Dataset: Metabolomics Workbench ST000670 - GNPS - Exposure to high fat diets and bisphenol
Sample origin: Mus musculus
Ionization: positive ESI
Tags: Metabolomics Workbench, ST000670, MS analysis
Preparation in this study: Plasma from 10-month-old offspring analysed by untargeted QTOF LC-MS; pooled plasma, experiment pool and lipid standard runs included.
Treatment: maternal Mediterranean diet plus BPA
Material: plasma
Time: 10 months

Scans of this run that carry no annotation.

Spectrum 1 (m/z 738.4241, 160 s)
mz=738.4191; i=999 | mz=735.2654; i=27 | mz=724.4064; i=765 | mz=683.3615; i=137 | mz=682.3611; i=35 | mz=659.2883; i=32 | mz=638.3151; i=33 | mz=637.3043; i=297 | mz=581.2405; i=129 | mz=525.1754; i=33 | mz=102.1281; i=243 | mz=102.0915; i=36

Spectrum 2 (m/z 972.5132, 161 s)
mz=655.3348; i=84 | mz=654.3301; i=335 | mz=638.3101; i=289 | mz=637.3027; i=999 | mz=582.2452; i=28 | mz=581.2419; i=160 | mz=525.1794; i=20

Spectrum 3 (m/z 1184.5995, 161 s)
mz=1184.5959; i=455 | mz=654.3308; i=30 | mz=638.3069; i=108 | mz=637.3037; i=459 | mz=582.2455; i=27 | mz=581.2418; i=147 | mz=548.3007; i=105 | mz=531.2739; i=999 | mz=411.1790; i=22 | mz=397.2000; i=49 | mz=119.0858; i=25

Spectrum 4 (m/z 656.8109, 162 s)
mz=656.8102; i=28 | mz=654.3309; i=41 | mz=640.3144; i=468 | mz=639.3123; i=999 | mz=638.3086; i=87 | mz=637.3050; i=315 | mz=584.2509; i=145 | mz=583.2486; i=410 | mz=582.2452; i=108 | mz=581.2420; i=116 | mz=528.1883; i=25 | mz=527.1864; i=97 | mz=526.1835; i=44 | mz=525.1795; i=31

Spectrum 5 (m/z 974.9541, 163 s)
mz=974.9596; i=275 | mz=675.2605; i=50 | mz=660.2889; i=129 | mz=659.2856; i=685 | mz=657.3126; i=41 | mz=656.8088; i=58 | mz=655.3329; i=60 | mz=654.3298; i=186 | mz=640.3129; i=41 | mz=639.3098; i=79 | mz=638.3071; i=271 | mz=637.3044; i=999 | mz=582.2443; i=36 | mz=581.2404; i=132

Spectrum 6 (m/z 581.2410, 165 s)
mz=581.2415; i=999 | mz=553.2548; i=813 | mz=525.1786; i=160 | mz=469.1175; i=36 | mz=419.1800; i=29 | mz=393.0877; i=53 | mz=337.0238; i=74

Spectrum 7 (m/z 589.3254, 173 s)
mz=589.3251; i=999 | mz=576.4021; i=20 | mz=576.3326; i=181 | mz=531.2739; i=481 | mz=411.1779; i=20 | mz=397.2011; i=49 | mz=307.1186; i=18 | mz=263.1270; i=55 | mz=119.0862; i=18 | mz=59.0627; i=322

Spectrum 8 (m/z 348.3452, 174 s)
mz=348.3462; i=300 | mz=339.3096; i=34 | mz=339.2894; i=999 | mz=339.1965; i=82 | mz=331.2863; i=161 | mz=331.2609; i=40 | mz=331.2006; i=60 | mz=331.1839; i=40 | mz=313.2677; i=98 | mz=279.0739; i=55 | mz=214.9331; i=32 | mz=195.0155; i=31 | mz=136.0647; i=77 | mz=127.0919; i=37

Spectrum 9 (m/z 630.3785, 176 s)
mz=630.3773; i=182 | mz=553.2538; i=999 | mz=531.2726; i=116 | mz=419.1808; i=32 | mz=397.1994; i=20 | mz=119.0855; i=26 | mz=100.1128; i=21

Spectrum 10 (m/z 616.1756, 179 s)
mz=616.1751; i=999 | mz=614.2352; i=7 | mz=614.2022; i=10 | mz=560.3685; i=163 | mz=560.1295; i=9 | mz=557.1613; i=130 | mz=543.1401; i=7 | mz=501.2942; i=70 | mz=498.1516; i=18 | mz=430.3814; i=6 | mz=355.3246; i=5

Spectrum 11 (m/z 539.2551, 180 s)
mz=539.2545; i=458 | mz=521.3807; i=141 | mz=496.3412; i=999 | mz=478.3311; i=114 | mz=468.3426; i=190 | mz=374.3375; i=71 | mz=339.2910; i=191 | mz=313.2742; i=65 | mz=283.1724; i=79 | mz=265.2548; i=93 | mz=185.0754; i=105 | mz=184.0727; i=665 | mz=175.0137; i=64 | mz=159.0806; i=301

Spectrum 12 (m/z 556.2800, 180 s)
mz=556.2720; i=140 | mz=539.3898; i=413 | mz=539.2545; i=999 | mz=496.3377; i=144 | mz=483.1928; i=101 | mz=477.2484; i=37 | mz=373.0991; i=129 | mz=371.0973; i=49 | mz=357.0669; i=77 | mz=231.0790; i=54 | mz=184.0726; i=99 | mz=175.0146; i=50 | mz=159.0800; i=220 | mz=131.0865; i=35

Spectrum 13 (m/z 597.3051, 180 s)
mz=597.3088; i=960 | mz=584.4668; i=84 | mz=584.3112; i=761 | mz=584.2161; i=93 | mz=539.3834; i=153 | mz=539.2532; i=999 | mz=537.2923; i=92 | mz=483.1900; i=194 | mz=373.0980; i=99 | mz=231.0794; i=58 | mz=219.1766; i=61 | mz=175.0161; i=71 | mz=159.0794; i=94 | mz=59.0624; i=163

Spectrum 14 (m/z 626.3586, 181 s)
mz=626.3593; i=999 | mz=597.4821; i=66 | mz=597.4569; i=75 | mz=597.3125; i=452 | mz=597.2747; i=74 | mz=584.4958; i=76 | mz=584.3059; i=155 | mz=556.2858; i=32 | mz=539.2564; i=332 | mz=537.2881; i=78 | mz=455.1257; i=36 | mz=433.3810; i=65 | mz=403.2100; i=34 | mz=88.1132; i=238

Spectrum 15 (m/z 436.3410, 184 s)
mz=436.3367; i=999 | mz=397.2905; i=77 | mz=397.2666; i=309 | mz=391.2914; i=345 | mz=391.2750; i=77 | mz=279.1675; i=194 | mz=167.0328; i=100 | mz=149.0419; i=95 | mz=149.0219; i=979 | mz=133.0647; i=134 | mz=71.0984; i=33

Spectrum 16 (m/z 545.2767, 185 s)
mz=545.2831; i=58 | mz=531.2738; i=999 | mz=435.1708; i=130 | mz=411.1820; i=70 | mz=397.2001; i=110 | mz=307.1192; i=45 | mz=263.1284; i=120 | mz=235.1505; i=20 | mz=229.0021; i=32 | mz=183.0409; i=28 | mz=133.0648; i=52 | mz=119.0854; i=55

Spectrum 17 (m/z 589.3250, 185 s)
mz=589.3268; i=729 | mz=576.3318; i=314 | mz=569.2343; i=95 | mz=553.2865; i=35 | mz=553.2565; i=174 | mz=531.2728; i=999 | mz=411.1790; i=67 | mz=397.2019; i=90 | mz=307.1178; i=50 | mz=263.1275; i=127 | mz=235.1525; i=28 | mz=133.0660; i=32 | mz=119.0853; i=71 | mz=59.0624; i=375

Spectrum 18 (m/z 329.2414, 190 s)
mz=329.2421; i=999 | mz=327.2888; i=567 | mz=327.0751; i=165 | mz=312.2803; i=75 | mz=310.2248; i=25 | mz=251.0468; i=23 | mz=233.0397; i=29 | mz=168.0557; i=18

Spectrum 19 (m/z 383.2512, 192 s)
mz=383.2555; i=999 | mz=377.2551; i=51 | mz=370.6968; i=50 | mz=370.0986; i=100 | mz=369.2881; i=784 | mz=359.2743; i=62 | mz=359.2458; i=706 | mz=355.2514; i=49 | mz=341.2374; i=963 | mz=341.1161; i=54 | mz=341.0956; i=36 | mz=323.2270; i=181 | mz=302.3081; i=34 | mz=81.0698; i=44

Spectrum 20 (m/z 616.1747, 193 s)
mz=616.1754; i=320 | mz=597.4006; i=314 | mz=580.3759; i=31 | mz=557.1563; i=33 | mz=219.1739; i=999 | mz=203.1423; i=37

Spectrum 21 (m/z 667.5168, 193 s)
mz=667.5176; i=987 | mz=616.4539; i=67 | mz=616.3430; i=157 | mz=616.1754; i=999 | mz=607.4942; i=195 | mz=597.3970; i=294 | mz=557.1628; i=197 | mz=498.1557; i=38 | mz=383.2499; i=67 | mz=359.2469; i=82 | mz=345.2311; i=119 | mz=341.2336; i=177 | mz=327.2204; i=106 | mz=219.1736; i=314

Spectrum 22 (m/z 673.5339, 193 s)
mz=673.5348; i=629 | mz=667.5178; i=845 | mz=616.3510; i=49 | mz=616.1746; i=371 | mz=607.4957; i=99 | mz=597.4084; i=119 | mz=557.1642; i=65 | mz=389.2633; i=51 | mz=367.2811; i=162 | mz=359.2458; i=72 | mz=345.2335; i=132 | mz=341.2369; i=111 | mz=329.2427; i=999 | mz=327.2210; i=119

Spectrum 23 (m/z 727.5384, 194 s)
mz=727.5352; i=70 | mz=719.5604; i=999 | mz=678.4641; i=54 | mz=667.5177; i=613 | mz=618.1797; i=28 | mz=607.4965; i=69 | mz=443.2690; i=142 | mz=383.2495; i=56 | mz=345.2315; i=33 | mz=341.2337; i=31 | mz=329.2412; i=21 | mz=327.2201; i=46

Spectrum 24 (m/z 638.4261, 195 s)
mz=638.4277; i=999 | mz=621.3076; i=161 | mz=597.3264; i=11 | mz=593.3599; i=87 | mz=582.2419; i=74 | mz=581.2424; i=21 | mz=578.4149; i=13 | mz=553.2555; i=11 | mz=526.1777; i=9 | mz=475.3006; i=12 | mz=419.2384; i=26 | mz=363.1689; i=11 | mz=184.0754; i=12 | mz=59.0626; i=259

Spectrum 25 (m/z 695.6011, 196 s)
mz=695.5985; i=233 | mz=638.4258; i=73 | mz=580.5367; i=28 | mz=351.3079; i=999 | mz=350.3048; i=40

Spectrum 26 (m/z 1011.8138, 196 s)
mz=1011.8100; i=999 | mz=951.7817; i=33 | mz=727.5368; i=146 | mz=695.6038; i=69 | mz=695.4788; i=20 | mz=695.3564; i=27 | mz=685.5272; i=21 | mz=667.5165; i=867 | mz=653.4996; i=21 | mz=635.4964; i=22 | mz=401.2580; i=20 | mz=351.3076; i=197 | mz=345.2297; i=24 | mz=327.2207; i=25

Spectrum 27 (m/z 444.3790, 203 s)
mz=444.3783; i=300 | mz=436.3784; i=42 | mz=436.3413; i=999 | mz=436.2430; i=84 | mz=427.3043; i=65 | mz=399.2484; i=70 | mz=391.2853; i=904 | mz=328.2230; i=36 | mz=279.1599; i=130 | mz=261.1439; i=81 | mz=167.0493; i=46 | mz=167.0345; i=55 | mz=149.0242; i=341 | mz=59.0622; i=476

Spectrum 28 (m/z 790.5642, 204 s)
mz=790.5623; i=999 | mz=788.0175; i=13 | mz=772.5476; i=86 | mz=678.4688; i=330 | mz=678.3943; i=12 | mz=678.2275; i=21 | mz=619.1892; i=11 | mz=618.1823; i=118 | mz=617.1785; i=16 | mz=591.3347; i=15 | mz=574.3743; i=14 | mz=184.0729; i=155 | mz=177.0912; i=103 | mz=133.0658; i=11

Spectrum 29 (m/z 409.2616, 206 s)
mz=393.7345; i=21 | mz=392.2862; i=534 | mz=390.2653; i=21 | mz=385.2592; i=130 | mz=367.2506; i=418 | mz=349.2408; i=55 | mz=280.1638; i=80 | mz=168.0356; i=84 | mz=167.0321; i=187 | mz=150.0258; i=493 | mz=149.0225; i=999 | mz=113.1335; i=29 | mz=71.0873; i=41 | mz=57.0728; i=23

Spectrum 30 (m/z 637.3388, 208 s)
mz=637.3342; i=126 | mz=581.2744; i=20 | mz=552.4006; i=999 | mz=534.3914; i=91 | mz=184.0736; i=188

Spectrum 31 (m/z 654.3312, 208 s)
mz=654.3309; i=273 | mz=637.3124; i=999 | mz=581.2779; i=43 | mz=581.2452; i=28 | mz=552.4003; i=155 | mz=353.1898; i=23

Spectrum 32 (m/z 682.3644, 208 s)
mz=682.3644; i=521 | mz=654.3334; i=112 | mz=637.3144; i=999 | mz=581.2697; i=99 | mz=552.4054; i=37 | mz=525.1779; i=20 | mz=393.0864; i=21 | mz=353.1881; i=35

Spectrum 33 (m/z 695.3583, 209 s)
mz=695.3583; i=999 | mz=682.4413; i=22 | mz=682.3633; i=643 | mz=680.1902; i=16 | mz=665.3353; i=16 | mz=654.3335; i=34 | mz=637.3380; i=350 | mz=637.3048; i=202 | mz=581.2763; i=56 | mz=580.5329; i=32 | mz=353.1882; i=33 | mz=59.0628; i=105

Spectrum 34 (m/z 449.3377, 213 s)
mz=449.3354; i=561 | mz=436.3415; i=715 | mz=429.2358; i=47 | mz=391.2838; i=584 | mz=279.1601; i=50 | mz=167.0325; i=47 | mz=149.0228; i=336 | mz=59.0624; i=999

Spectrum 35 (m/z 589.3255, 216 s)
mz=589.3243; i=999 | mz=576.4875; i=37 | mz=576.4533; i=15 | mz=576.3947; i=23 | mz=576.3307; i=493 | mz=559.4678; i=15 | mz=541.4533; i=16 | mz=531.2707; i=722 | mz=411.1793; i=34 | mz=397.2008; i=139 | mz=307.1130; i=38 | mz=133.0662; i=15 | mz=59.0621; i=252

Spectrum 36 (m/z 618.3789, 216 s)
mz=618.3734; i=865 | mz=589.4385; i=68 | mz=589.3748; i=57 | mz=589.3249; i=999 | mz=576.3865; i=30 | mz=576.3272; i=251 | mz=571.4288; i=30 | mz=559.1630; i=236 | mz=558.1672; i=66 | mz=531.2730; i=386 | mz=500.1520; i=98 | mz=397.1903; i=71 | mz=228.2681; i=59 | mz=88.1134; i=252

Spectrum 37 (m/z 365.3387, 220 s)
mz=332.2935; i=132 | mz=309.1194; i=23 | mz=298.3103; i=999 | mz=149.0596; i=21 | mz=109.1095; i=32 | mz=109.0957; i=20

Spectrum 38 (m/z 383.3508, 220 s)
mz=365.3255; i=673 | mz=365.2987; i=163 | mz=365.2238; i=81 | mz=365.1445; i=78 | mz=332.2911; i=210 | mz=319.3026; i=76 | mz=298.3093; i=999 | mz=197.1268; i=45 | mz=147.0781; i=39 | mz=130.9316; i=55 | mz=127.1159; i=84 | mz=109.1011; i=174 | mz=81.0704; i=48 | mz=67.0566; i=91

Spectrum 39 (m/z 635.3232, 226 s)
mz=635.3237; i=999 | mz=579.2582; i=224 | mz=523.2069; i=162 | mz=467.1384; i=90 | mz=457.3552; i=67 | mz=457.2849; i=101 | mz=401.2224; i=85 | mz=361.1000; i=45 | mz=359.2496; i=38 | mz=289.1014; i=28 | mz=279.1120; i=29 | mz=271.2060; i=31 | mz=219.1733; i=56 | mz=163.1114; i=56

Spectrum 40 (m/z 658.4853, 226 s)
mz=658.4881; i=999 | mz=641.4149; i=14 | mz=635.4353; i=26 | mz=635.3749; i=16 | mz=635.3260; i=339 | mz=635.1840; i=23 | mz=617.1793; i=48 | mz=579.2639; i=81 | mz=523.2014; i=67 | mz=467.1317; i=21 | mz=459.2633; i=48 | mz=271.2036; i=14 | mz=177.0909; i=359 | mz=133.0649; i=36

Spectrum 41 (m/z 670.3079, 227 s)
mz=670.3082; i=183 | mz=658.4856; i=709 | mz=658.3148; i=356 | mz=653.4235; i=21 | mz=653.3629; i=89 | mz=653.2823; i=999 | mz=652.3398; i=32 | mz=635.3410; i=42 | mz=617.1789; i=26 | mz=597.2175; i=203 | mz=541.1566; i=110 | mz=459.2625; i=40 | mz=177.0905; i=95 | mz=133.0621; i=20

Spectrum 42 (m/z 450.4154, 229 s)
mz=433.3900; i=138 | mz=415.3480; i=28 | mz=401.3422; i=999 | mz=391.2836; i=56 | mz=383.3297; i=213 | mz=365.3197; i=58 | mz=347.3147; i=324 | mz=215.1384; i=27 | mz=151.0957; i=81 | mz=149.0220; i=51 | mz=133.0838; i=32 | mz=60.0828; i=117 | mz=60.0671; i=58 | mz=59.0623; i=637

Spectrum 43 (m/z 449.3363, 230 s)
mz=449.3357; i=566 | mz=429.2422; i=168 | mz=391.2867; i=213 | mz=279.1593; i=52 | mz=209.0791; i=29 | mz=191.0652; i=24 | mz=149.0230; i=117 | mz=59.0625; i=999

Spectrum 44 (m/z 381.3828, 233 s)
mz=381.3830; i=213 | mz=358.3074; i=999 | mz=358.1998; i=28 | mz=341.0912; i=45 | mz=336.3265; i=52 | mz=310.3105; i=312 | mz=292.9853; i=75

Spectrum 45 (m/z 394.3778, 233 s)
mz=381.3824; i=464 | mz=381.3192; i=127 | mz=381.2985; i=227 | mz=377.3299; i=99 | mz=358.3078; i=999 | mz=341.0878; i=50 | mz=310.3130; i=319 | mz=292.9843; i=58 | mz=265.9394; i=44 | mz=208.9619; i=75 | mz=151.0291; i=108 | mz=150.0253; i=125 | mz=149.0215; i=135 | mz=59.0624; i=849

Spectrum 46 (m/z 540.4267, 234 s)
mz=540.4235; i=999 | mz=517.3528; i=663 | mz=517.3114; i=80 | mz=512.4173; i=64 | mz=512.4064; i=71 | mz=512.3864; i=52 | mz=512.3585; i=90 | mz=495.3613; i=73 | mz=494.3561; i=80 | mz=479.2816; i=61 | mz=467.3733; i=66 | mz=449.3659; i=33 | mz=421.3636; i=118 | mz=361.3096; i=62

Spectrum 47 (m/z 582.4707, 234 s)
mz=540.4277; i=999 | mz=540.3521; i=43 | mz=540.3279; i=53 | mz=523.4116; i=39 | mz=517.3593; i=185 | mz=494.3621; i=48 | mz=479.2762; i=100 | mz=478.3547; i=37 | mz=477.4190; i=37 | mz=449.3520; i=27 | mz=421.3665; i=38 | mz=392.8929; i=34 | mz=385.2955; i=42 | mz=88.1137; i=131

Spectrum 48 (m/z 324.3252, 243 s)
mz=324.3251; i=999 | mz=289.1978; i=93 | mz=279.0985; i=138 | mz=227.1848; i=166 | mz=222.9085; i=82 | mz=222.8042; i=55 | mz=198.1596; i=52 | mz=170.9406; i=96 | mz=149.0246; i=89 | mz=115.0767; i=157 | mz=86.0943; i=34 | mz=83.0881; i=33

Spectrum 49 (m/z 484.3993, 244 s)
mz=484.3952; i=999 | mz=467.3230; i=82 | mz=461.3947; i=88 | mz=461.3228; i=560 | mz=461.2755; i=49 | mz=443.3480; i=14 | mz=438.3355; i=24 | mz=430.4214; i=36 | mz=430.3921; i=134 | mz=417.3326; i=105 | mz=275.1646; i=23 | mz=239.1486; i=21 | mz=218.0790; i=42 | mz=101.0603; i=34

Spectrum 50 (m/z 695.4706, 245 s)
mz=695.4741; i=534 | mz=678.4537; i=298 | mz=633.7293; i=41 | mz=580.5394; i=267 | mz=526.5125; i=37 | mz=526.4849; i=28 | mz=526.4481; i=608 | mz=526.3747; i=202 | mz=497.3330; i=51 | mz=484.4099; i=27 | mz=484.3921; i=104 | mz=242.1149; i=90 | mz=219.1742; i=999 | mz=186.0754; i=27

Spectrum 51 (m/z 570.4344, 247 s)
mz=570.4365; i=999 | mz=462.3943; i=222 | mz=462.3380; i=34 | mz=445.3658; i=65 | mz=445.1058; i=29 | mz=444.3798; i=217 | mz=427.3556; i=29 | mz=403.3595; i=70 | mz=371.2095; i=108 | mz=369.3807; i=40 | mz=177.0902; i=787 | mz=166.0880; i=36 | mz=165.0871; i=29 | mz=133.0648; i=73

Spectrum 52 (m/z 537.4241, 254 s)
mz=537.4247; i=625 | mz=479.4102; i=94 | mz=479.3788; i=999 | mz=477.3507; i=34 | mz=461.3612; i=201 | mz=451.3108; i=66 | mz=435.2980; i=45 | mz=419.3503; i=275 | mz=399.2966; i=39 | mz=391.3184; i=39 | mz=307.2299; i=51 | mz=293.2111; i=63 | mz=279.1941; i=36 | mz=59.0628; i=145

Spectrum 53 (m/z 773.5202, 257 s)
mz=773.5198; i=999 | mz=766.4171; i=821 | mz=750.4451; i=151

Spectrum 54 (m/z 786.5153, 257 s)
mz=786.5146; i=999 | mz=773.5187; i=827 | mz=766.4183; i=196 | mz=750.4470; i=42 | mz=184.0717; i=52 | mz=59.0617; i=85

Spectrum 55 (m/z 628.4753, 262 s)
mz=611.4256; i=30 | mz=606.4486; i=999 | mz=588.4449; i=98 | mz=569.3565; i=133 | mz=352.2478; i=32 | mz=334.2388; i=22 | mz=184.0726; i=83 | mz=177.0906; i=114

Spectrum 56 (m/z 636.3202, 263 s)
mz=636.3267; i=127 | mz=628.5213; i=27 | mz=628.4437; i=776 | mz=628.3799; i=27 | mz=628.1915; i=21 | mz=619.2919; i=999 | mz=611.4303; i=50 | mz=610.4443; i=36 | mz=606.4479; i=218 | mz=589.2852; i=135 | mz=569.3562; i=273 | mz=563.2368; i=32 | mz=415.2360; i=34 | mz=177.0917; i=66

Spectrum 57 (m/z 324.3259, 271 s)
mz=324.3266; i=999 | mz=321.3165; i=414 | mz=321.2331; i=14 | mz=321.1914; i=55 | mz=321.1598; i=41 | mz=303.3052; i=40 | mz=279.0862; i=51 | mz=241.1132; i=12 | mz=219.0593; i=23 | mz=151.1632; i=38 | mz=115.0745; i=53 | mz=101.0592; i=31 | mz=95.0903; i=15 | mz=86.1017; i=43

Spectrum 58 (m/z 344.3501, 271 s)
mz=344.3499; i=999 | mz=340.3474; i=258 | mz=339.2635; i=6 | mz=338.3416; i=271 | mz=327.0795; i=48 | mz=323.3247; i=30 | mz=321.3139; i=37 | mz=305.3114; i=26 | mz=303.3031; i=27 | mz=296.3293; i=11 | mz=267.2513; i=11 | mz=233.0533; i=8

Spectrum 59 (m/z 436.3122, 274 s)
mz=436.3099; i=999 | mz=418.3420; i=24 | mz=412.3091; i=67 | mz=396.3945; i=75 | mz=394.2989; i=500 | mz=392.2849; i=88 | mz=391.2845; i=519 | mz=376.2859; i=33 | mz=338.3422; i=62 | mz=279.1590; i=113 | mz=167.0331; i=117 | mz=149.0229; i=535 | mz=113.1317; i=25 | mz=71.0857; i=23

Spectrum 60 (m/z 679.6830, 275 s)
mz=679.6880; i=217 | mz=673.5268; i=999 | mz=673.4587; i=45 | mz=619.4022; i=30 | mz=342.3530; i=70 | mz=342.0972; i=59 | mz=341.3521; i=158 | mz=341.0923; i=46 | mz=340.3485; i=215 | mz=339.3451; i=156 | mz=338.3441; i=60 | mz=323.3199; i=32 | mz=184.0720; i=216 | mz=59.0622; i=205

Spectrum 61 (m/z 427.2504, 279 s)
mz=427.2507; i=999 | mz=410.4102; i=50 | mz=347.1542; i=54 | mz=279.0924; i=50 | mz=265.0722; i=54 | mz=248.9907; i=42 | mz=247.0114; i=119 | mz=232.9965; i=118 | mz=231.0139; i=27 | mz=229.0018; i=144 | mz=214.9830; i=76 | mz=213.0039; i=54 | mz=197.0148; i=29 | mz=88.1140; i=49

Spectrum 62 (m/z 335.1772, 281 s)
mz=335.1784; i=999 | mz=283.1507; i=150 | mz=281.1257; i=58 | mz=279.1176; i=173 | mz=271.2292; i=65 | mz=271.2036; i=297 | mz=243.1733; i=316 | mz=225.0612; i=70 | mz=223.0495; i=122 | mz=215.1430; i=87 | mz=205.0874; i=57 | mz=159.0811; i=65 | mz=149.0236; i=253 | mz=57.0731; i=67

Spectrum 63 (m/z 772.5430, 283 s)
mz=772.5471; i=999 | mz=708.4120; i=968 | mz=184.0726; i=168

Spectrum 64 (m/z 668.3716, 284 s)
mz=668.3738; i=831 | mz=666.3655; i=537 | mz=645.3283; i=109 | mz=623.3159; i=539 | mz=622.3128; i=79 | mz=621.3100; i=999 | mz=567.2550; i=33 | mz=565.2463; i=80 | mz=511.1917; i=31 | mz=509.1855; i=166 | mz=453.1212; i=45 | mz=433.1526; i=42 | mz=279.1117; i=30 | mz=223.0520; i=29

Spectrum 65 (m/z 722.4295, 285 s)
mz=722.4280; i=999 | mz=679.3622; i=194 | mz=621.3099; i=661 | mz=565.2472; i=40 | mz=509.1839; i=55 | mz=433.1529; i=16 | mz=102.1285; i=217

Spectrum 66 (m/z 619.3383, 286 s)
mz=594.4488; i=999 | mz=576.4620; i=24 | mz=576.4365; i=93 | mz=566.4556; i=207 | mz=566.2487; i=86 | mz=565.2511; i=69 | mz=510.1853; i=29 | mz=509.2045; i=21 | mz=509.1866; i=56 | mz=453.1179; i=34 | mz=411.3786; i=20 | mz=397.3831; i=73 | mz=184.0736; i=164

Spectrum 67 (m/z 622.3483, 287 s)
mz=566.2512; i=796 | mz=565.2470; i=126 | mz=510.1886; i=999 | mz=509.1845; i=344 | mz=454.1256; i=235 | mz=453.1223; i=138 | mz=336.1809; i=149 | mz=335.1770; i=115 | mz=280.1176; i=101 | mz=279.1142; i=129 | mz=272.2093; i=96 | mz=271.2054; i=72 | mz=224.0546; i=74 | mz=223.0517; i=148

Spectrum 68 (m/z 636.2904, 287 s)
mz=622.3121; i=999 | mz=566.2502; i=217 | mz=565.2454; i=47 | mz=510.1862; i=721 | mz=509.1830; i=262 | mz=454.1264; i=211 | mz=453.1214; i=151 | mz=434.1579; i=75 | mz=398.0629; i=53 | mz=280.1179; i=87 | mz=279.1130; i=96 | mz=272.2099; i=59 | mz=224.0553; i=90 | mz=223.0517; i=204

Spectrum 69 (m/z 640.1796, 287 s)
mz=623.3146; i=999 | mz=622.3136; i=132 | mz=567.2538; i=178 | mz=566.2509; i=58 | mz=511.1909; i=176 | mz=510.1882; i=117 | mz=509.1833; i=22 | mz=455.1272; i=35 | mz=454.1253; i=32 | mz=336.1800; i=27

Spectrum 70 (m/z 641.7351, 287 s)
mz=625.3219; i=77 | mz=624.3193; i=999 | mz=623.3152; i=470 | mz=568.2565; i=121 | mz=567.2540; i=181 | mz=512.1926; i=145 | mz=511.1914; i=375 | mz=510.1874; i=174 | mz=455.1276; i=117 | mz=454.1251; i=83 | mz=336.1789; i=38 | mz=280.1181; i=50 | mz=224.0547; i=48 | mz=223.0512; i=51

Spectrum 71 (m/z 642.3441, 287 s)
mz=642.3454; i=110 | mz=625.3184; i=643 | mz=624.3187; i=999 | mz=623.3149; i=119 | mz=569.2596; i=88 | mz=568.2551; i=198 | mz=567.2488; i=93 | mz=513.1922; i=53 | mz=512.1928; i=290 | mz=511.1900; i=201 | mz=510.1874; i=64 | mz=456.1304; i=86 | mz=455.1251; i=87 | mz=224.0552; i=43

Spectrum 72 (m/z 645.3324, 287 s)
mz=642.3450; i=125 | mz=641.3447; i=64 | mz=625.3200; i=999 | mz=624.3202; i=618 | mz=623.3136; i=85 | mz=569.2559; i=144 | mz=568.2551; i=192 | mz=567.2533; i=54 | mz=513.1971; i=103 | mz=512.1911; i=266 | mz=511.1899; i=162 | mz=510.1903; i=54 | mz=456.1275; i=52 | mz=455.1255; i=77

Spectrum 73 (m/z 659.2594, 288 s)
mz=659.2660; i=783 | mz=645.2959; i=999 | mz=625.3217; i=190 | mz=624.3180; i=138 | mz=623.3215; i=44 | mz=513.2000; i=28 | mz=512.1929; i=42 | mz=511.1915; i=33

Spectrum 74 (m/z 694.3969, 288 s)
mz=694.3995; i=994 | mz=661.5263; i=864 | mz=661.2643; i=536 | mz=661.2310; i=45 | mz=659.2634; i=999 | mz=645.2969; i=753 | mz=645.2585; i=49 | mz=625.3307; i=107 | mz=624.3171; i=134 | mz=621.3061; i=432 | mz=579.5305; i=432 | mz=509.1765; i=68 | mz=184.0729; i=462 | mz=74.0976; i=212

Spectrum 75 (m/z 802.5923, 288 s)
mz=802.5956; i=999 | mz=784.5828; i=95 | mz=694.5366; i=93 | mz=694.3953; i=623 | mz=661.5273; i=369 | mz=661.2656; i=175 | mz=659.2667; i=361 | mz=645.2968; i=347 | mz=644.2869; i=76 | mz=621.3101; i=301 | mz=579.5306; i=304 | mz=565.2444; i=58 | mz=184.0721; i=312 | mz=182.1627; i=83

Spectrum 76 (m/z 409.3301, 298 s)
mz=409.3307; i=264 | mz=392.2883; i=533 | mz=280.1623; i=90 | mz=279.1584; i=44 | mz=265.1782; i=23 | mz=177.0917; i=24 | mz=168.0365; i=70 | mz=167.0336; i=153 | mz=165.0904; i=29 | mz=151.0743; i=38 | mz=150.0264; i=480 | mz=149.0229; i=999 | mz=71.0877; i=43 | mz=57.0722; i=36

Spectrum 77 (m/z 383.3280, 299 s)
mz=383.3279; i=999 | mz=338.3445; i=109 | mz=211.1486; i=19 | mz=163.1448; i=43 | mz=163.1124; i=34 | mz=149.1289; i=24 | mz=149.0216; i=114 | mz=95.0836; i=13 | mz=81.0703; i=12

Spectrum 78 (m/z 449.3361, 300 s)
mz=449.3354; i=587 | mz=445.3963; i=72 | mz=445.3672; i=650 | mz=436.3423; i=395 | mz=427.3612; i=179 | mz=419.3148; i=142 | mz=413.2748; i=350 | mz=403.3461; i=70 | mz=391.2846; i=235 | mz=307.3140; i=121 | mz=301.1406; i=135 | mz=167.0327; i=101 | mz=151.0773; i=128 | mz=59.0627; i=999

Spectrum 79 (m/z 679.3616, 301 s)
mz=679.3630; i=999 | mz=643.4518; i=22 | mz=643.2921; i=880 | mz=626.4139; i=95 | mz=550.4847; i=33 | mz=550.4729; i=18 | mz=480.3983; i=41 | mz=463.3774; i=60 | mz=458.4208; i=34 | mz=445.3743; i=29 | mz=59.0625; i=210

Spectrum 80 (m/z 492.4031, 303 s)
mz=492.4031; i=613 | mz=475.2972; i=409 | mz=463.3769; i=734 | mz=445.3685; i=264 | mz=427.3575; i=56 | mz=419.2365; i=326 | mz=403.3560; i=107 | mz=391.2885; i=63 | mz=363.1734; i=420 | mz=307.1085; i=147 | mz=251.0465; i=117 | mz=177.0916; i=77 | mz=149.0224; i=78 | mz=102.1283; i=999

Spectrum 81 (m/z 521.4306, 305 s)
mz=521.4262; i=551 | mz=508.4383; i=777 | mz=508.4098; i=35 | mz=508.3041; i=50 | mz=504.3264; i=80 | mz=485.3604; i=999 | mz=463.3821; i=67 | mz=448.2994; i=75 | mz=445.3597; i=110 | mz=417.1558; i=109 | mz=370.9752; i=34 | mz=184.0730; i=42 | mz=88.1128; i=32 | mz=59.0617; i=259

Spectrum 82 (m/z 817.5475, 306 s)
mz=817.5483; i=999 | mz=800.5198; i=150 | mz=744.4573; i=149 | mz=688.3943; i=320 | mz=632.3318; i=118 | mz=582.3531; i=43 | mz=576.2663; i=27 | mz=526.2901; i=97 | mz=470.2292; i=105 | mz=364.1863; i=50 | mz=219.1735; i=243 | mz=184.0730; i=28 | mz=179.1060; i=88 | mz=163.1116; i=51

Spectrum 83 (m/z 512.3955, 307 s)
mz=495.3735; i=273 | mz=478.3886; i=999 | mz=449.3650; i=189 | mz=446.3777; i=678 | mz=435.3459; i=706 | mz=428.3904; i=787 | mz=417.3326; i=192 | mz=407.3512; i=696 | mz=391.3658; i=118 | mz=375.3258; i=269 | mz=373.3531; i=134 | mz=335.3297; i=136 | mz=327.2008; i=174 | mz=125.0590; i=131

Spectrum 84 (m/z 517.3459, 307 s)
mz=517.3518; i=999 | mz=512.4000; i=197 | mz=495.3672; i=81 | mz=478.3823; i=86 | mz=449.3630; i=74 | mz=446.3772; i=53 | mz=435.3488; i=177 | mz=433.3410; i=70 | mz=428.3914; i=120 | mz=417.3296; i=51 | mz=407.3527; i=110 | mz=391.3718; i=44 | mz=375.3216; i=84 | mz=327.1956; i=52

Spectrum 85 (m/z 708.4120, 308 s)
mz=708.4117; i=158 | mz=675.5419; i=999 | mz=675.4144; i=25 | mz=657.5403; i=21 | mz=616.1765; i=49 | mz=608.4630; i=37 | mz=184.0730; i=625 | mz=88.1130; i=33

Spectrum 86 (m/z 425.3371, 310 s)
mz=425.3376; i=229 | mz=383.3284; i=999 | mz=350.3404; i=247 | mz=157.1019; i=46

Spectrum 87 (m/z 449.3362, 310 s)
mz=425.3344; i=129 | mz=383.3326; i=346 | mz=350.3415; i=52 | mz=149.0254; i=55 | mz=59.0622; i=999

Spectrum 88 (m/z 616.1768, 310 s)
mz=616.1768; i=999 | mz=571.3354; i=31 | mz=557.2028; i=23 | mz=557.1730; i=67 | mz=557.1583; i=56 | mz=498.1568; i=36 | mz=490.3863; i=21 | mz=458.4538; i=21 | mz=458.4187; i=880 | mz=325.3120; i=189 | mz=174.1504; i=89

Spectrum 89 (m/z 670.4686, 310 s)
mz=670.4708; i=111 | mz=653.4791; i=39 | mz=653.4400; i=96 | mz=616.4628; i=28 | mz=616.4224; i=28 | mz=616.1772; i=999 | mz=557.1598; i=190 | mz=519.3712; i=90 | mz=501.3624; i=28 | mz=498.1523; i=39 | mz=458.4211; i=364 | mz=385.2989; i=66 | mz=325.3151; i=33 | mz=119.0861; i=67

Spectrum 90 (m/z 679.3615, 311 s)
mz=679.3647; i=999 | mz=676.2399; i=43 | mz=670.5517; i=39 | mz=670.4936; i=51 | mz=670.4655; i=66 | mz=653.4383; i=65 | mz=619.1809; i=37 | mz=616.1768; i=390 | mz=557.1521; i=75 | mz=519.3781; i=30 | mz=501.3541; i=64 | mz=458.4253; i=108 | mz=385.2924; i=51 | mz=59.0620; i=135

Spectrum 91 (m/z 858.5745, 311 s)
mz=858.5749; i=576 | mz=800.5793; i=65 | mz=782.5671; i=848 | mz=782.4946; i=35 | mz=697.5238; i=999 | mz=697.4716; i=29 | mz=679.3594; i=88 | mz=673.5346; i=27 | mz=673.5148; i=32 | mz=638.4504; i=377 | mz=616.1817; i=100 | mz=514.4575; i=228 | mz=184.0733; i=177 | mz=59.0619; i=45
